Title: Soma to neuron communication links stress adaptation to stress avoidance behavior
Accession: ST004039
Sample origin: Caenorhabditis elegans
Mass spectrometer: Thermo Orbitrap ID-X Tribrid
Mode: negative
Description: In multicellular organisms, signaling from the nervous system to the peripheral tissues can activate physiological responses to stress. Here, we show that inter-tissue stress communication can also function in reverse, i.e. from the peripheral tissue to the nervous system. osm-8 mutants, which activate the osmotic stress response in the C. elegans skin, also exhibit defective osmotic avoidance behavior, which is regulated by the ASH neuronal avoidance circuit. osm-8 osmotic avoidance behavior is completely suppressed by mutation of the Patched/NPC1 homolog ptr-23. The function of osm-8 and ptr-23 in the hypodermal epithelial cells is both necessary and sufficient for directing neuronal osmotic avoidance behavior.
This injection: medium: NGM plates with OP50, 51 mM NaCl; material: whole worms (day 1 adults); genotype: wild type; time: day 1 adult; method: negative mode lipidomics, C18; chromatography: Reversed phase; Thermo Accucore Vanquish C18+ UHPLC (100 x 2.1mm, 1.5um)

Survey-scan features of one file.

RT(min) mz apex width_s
3.72 334.1588 6.1e4 12
3.74 411.3476 4.1e5 32
3.74 462.2988 3.7e5 6
3.74 405.2220 2.7e5 8
3.74 744.4451 2.6e5 9
3.74 517.3380 2.3e5 6
3.74 681.2959 2.2e5 6
3.74 795.2726 2.2e5 8
3.74 876.5037 1.7e5 11
3.74 451.3790 1.6e5 36
3.74 948.5223 1.6e5 17
3.74 408.3116 1.6e5 8
3.74 491.3376 1.5e5 6
3.74 277.2259 1.3e5 6
3.74 757.3269 1.2e5 8
3.74 425.3633 1.2e5 67
3.74 739.0180 1.1e5 6
3.74 441.3583 1.1e5 21
3.74 295.2277 9.9e4 53
3.74 468.3773 8.7e4 35
3.74 433.1717 8.5e4 12
3.74 453.3947 7.8e4 20
3.74 511.3635 7.4e4 14
3.74 339.2538 7.0e4 11
3.74 309.2434 6.2e4 8
3.74 346.2595 5.9e4 20
3.74 597.4368 5.4e4 15
3.74 545.2601 5.2e4 12
3.74 495.3689 5.2e4 11
3.77 359.2201 5.4e5 9
3.77 464.3144 4.0e5 8
3.77 299.0263 3.3e5 8
3.77 913.5138 2.8e5 6
3.77 503.2137 2.8e5 9
3.77 375.2749 2.0e5 11
3.77 397.3320 1.6e5 43
3.77 926.5389 1.4e5 44
3.77 525.4159 1.3e5 40
3.77 497.3845 1.2e5 30
3.77 388.3065 1.1e5 8
3.77 567.4629 9.9e4 59
3.77 583.4580 9.5e4 27
3.77 315.2539 7.3e4 23
3.77 383.1708 7.2e4 18
3.77 381.3008 7.1e4 30
3.77 830.4819 7.1e4 29
3.77 257.2121 6.9e4 12
3.77 397.2956 6.4e4 18
3.77 625.5047 5.7e4 12
3.77 487.2909 5.7e4 20
3.77 455.3011 5.5e4 11
3.77 475.2906 5.4e4 24
3.79 280.2282 2.5e5 8
3.79 277.2276 2.4e5 6
3.79 676.3804 2.0e5 8
3.79 495.4052 1.5e5 43
3.79 437.3633 1.4e5 41
3.79 439.3427 1.3e5 32
3.79 507.3324 1.2e5 12
3.79 581.4420 1.2e5 23
3.79 580.3616 1.0e5 9
3.79 455.3377 1.0e5 17
3.79 616.3619 9.3e4 14
3.79 590.3466 8.4e4 9
3.79 399.3113 7.4e4 20
3.79 309.1706 6.1e4 47
3.82 395.3527 1.5e5 64
3.82 353.2694 1.2e5 35
3.82 563.3522 8.8e4 8
3.82 960.5441 8.2e4 35
3.82 541.4109 8.1e4 30
3.82 527.4315 6.0e4 33
3.84 692.4139 1.6e5 14
3.84 414.3586 1.2e5 6
3.84 642.3773 9.9e4 8
3.84 547.2757 5.2e4 11
3.87 427.3062 2.0e5 11
3.87 592.3619 1.2e5 11
3.87 369.2432 1.2e5 9
3.87 347.2200 9.5e4 8
3.89 358.2960 2.7e5 12
3.89 520.3402 1.2e5 9
3.89 478.2936 1.2e5 12
3.89 575.3456 1.1e5 12
3.89 894.5486 7.5e4 20
3.89 309.2799 6.9e4 12
3.89 502.1294 6.0e4 11
3.89 531.3172 5.5e4 8
3.89 788.4715 5.3e4 6
3.92 337.2748 1.5e5 11
3.92 520.3041 1.4e5 11
3.92 341.3058 1.3e5 35
3.92 367.3215 1.1e5 58
3.92 860.4908 1.1e5 27
3.92 814.4872 1.0e5 64
3.92 683.0515 9.7e4 6
3.92 427.2335 8.5e4 17
3.92 892.4817 8.1e4 15
3.92 527.3588 7.8e4 17
3.92 770.4602 7.3e4 15
